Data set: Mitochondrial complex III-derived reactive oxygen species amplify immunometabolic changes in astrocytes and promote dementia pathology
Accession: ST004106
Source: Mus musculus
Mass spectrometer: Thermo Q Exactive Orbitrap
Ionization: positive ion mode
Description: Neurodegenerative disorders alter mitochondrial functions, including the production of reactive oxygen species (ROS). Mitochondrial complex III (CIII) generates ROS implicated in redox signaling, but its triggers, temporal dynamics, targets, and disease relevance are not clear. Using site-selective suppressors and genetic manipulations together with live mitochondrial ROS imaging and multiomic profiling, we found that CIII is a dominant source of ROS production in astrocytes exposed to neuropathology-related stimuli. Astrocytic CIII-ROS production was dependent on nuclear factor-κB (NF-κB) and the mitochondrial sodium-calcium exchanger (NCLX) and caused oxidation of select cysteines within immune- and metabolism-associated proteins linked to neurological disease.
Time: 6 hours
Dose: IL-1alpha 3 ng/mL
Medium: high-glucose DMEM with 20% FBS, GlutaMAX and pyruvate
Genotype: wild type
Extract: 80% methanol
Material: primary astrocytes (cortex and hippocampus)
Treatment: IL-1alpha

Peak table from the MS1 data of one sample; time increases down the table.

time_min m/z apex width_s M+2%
17.26 331.944 5.9e4 70 -
17.29 226.072 4.3e4 239 -
17.29 346.981 3.6e4 69 -
17.29 499.861 3.0e4 65 -
17.31 183.974 1.3e5 95 -
17.31 454.869 5.2e4 65 -
17.33 524.117 6.4e4 15 -
17.33 158.922 5.1e4 105 -
17.33 299.949 3.0e4 74 -
17.37 104.992 4.4e4 81 -
17.37 351.937 4.3e4 69 -
17.37 339.970 3.5e4 74 -
17.40 227.060 3.3e5 192 -
17.40 206.027 1.9e5 70 -
17.40 300.891 6.3e4 75 -
17.40 202.056 6.2e4 224 -
17.40 456.858 4.3e4 73 -
17.42 243.983 2.4e5 74 -
17.42 275.978 7.7e4 78 -
17.42 207.080 6.4e4 18 -
17.42 412.894 5.4e4 95 -
17.42 265.965 5.2e4 70 -
17.42 377.925 3.9e4 79 -
17.42 313.933 3.8e4 96 -
17.44 162.034 8.2e4 124 -
17.44 198.000 5.2e4 100 -
17.44 299.978 3.9e4 72 -
17.44 341.959 3.7e4 75 -
17.44 393.297 3.3e4 77 -
17.44 374.903 2.9e4 61 -
17.48 329.005 5.0e4 100 -
17.48 293.988 5.0e4 78 -
17.48 344.897 3.8e4 69 -
17.51 103.086 3.3e5 292 -
17.51 161.117 4.9e4 374 -
17.51 306.941 4.8e4 72 -
17.51 261.120 4.5e4 65 -
17.51 208.025 3.0e4 75 -
17.53 128.953 9.9e4 63 -
17.53 355.944 4.1e4 97 -
